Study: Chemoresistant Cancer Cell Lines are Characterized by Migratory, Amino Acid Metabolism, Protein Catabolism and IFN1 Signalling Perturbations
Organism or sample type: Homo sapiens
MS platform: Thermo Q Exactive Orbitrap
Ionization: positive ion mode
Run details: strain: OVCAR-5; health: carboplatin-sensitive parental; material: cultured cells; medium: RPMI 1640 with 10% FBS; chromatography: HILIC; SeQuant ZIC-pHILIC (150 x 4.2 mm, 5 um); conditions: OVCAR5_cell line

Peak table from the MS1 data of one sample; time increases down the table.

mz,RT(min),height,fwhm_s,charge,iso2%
97.9915,22.56,6.2e5,21,-,-
621.5689,23.01,5.8e5,6,-,-
175.1442,23.08,1.3e6,4,-,-
621.1930,23.08,5.6e5,37,-,-
175.1396,23.12,1.7e6,21,-,-
175.0928,23.12,1.6e6,9,-,-
710.0774,23.17,1.1e6,26,-,-
175.0589,23.19,1.1e6,21,-,-
175.1837,23.20,8.4e5,14,-,-
175.1348,23.22,3.3e6,23,-,-
349.2305,23.22,2.9e6,16,1,-
175.1442,23.22,2.1e6,7,-,-
175.0983,23.22,2.0e6,24,-,-
710.2205,23.22,7.7e5,13,-,-
371.2123,23.23,6.9e5,15,-,-
116.0708,23.25,1.7e6,28,-,-
710.3636,23.25,7.0e5,10,-,-
158.0925,23.26,2.9e6,24,-,-
709.7912,23.26,7.7e5,9,-,-
621.6941,23.26,6.1e5,13,-,-
175.1066,23.28,2.9e6,22,-,-
130.0976,23.28,1.8e6,22,-,-
175.1796,23.28,1.2e6,23,-,-
621.3177,23.28,9.6e5,11,-,-
197.1009,23.29,2.2e6,25,-,-
175.1479,23.34,1.8e6,9,-,-
709.9346,23.37,9.0e5,9,-,-
175.0898,23.40,1.2e6,11,-,-
144.9703,23.51,5.8e5,106,-,-
621.4443,23.53,7.8e5,9,-,-
621.3185,23.67,7.3e5,5,-,-
144.9941,23.76,6.1e5,92,-,-
189.1346,23.79,2.1e6,25,-,-
97.9915,23.86,7.4e5,131,-,-
119.0398,24.33,5.8e5,158,-,-
212.1293,24.44,6.6e5,5,-,-
212.0875,24.93,1.8e6,28,-,-
123.9550,25.34,1.6e6,402,-,-
212.1286,25.54,7.3e5,10,-,-
212.0613,25.65,5.9e5,8,-,-
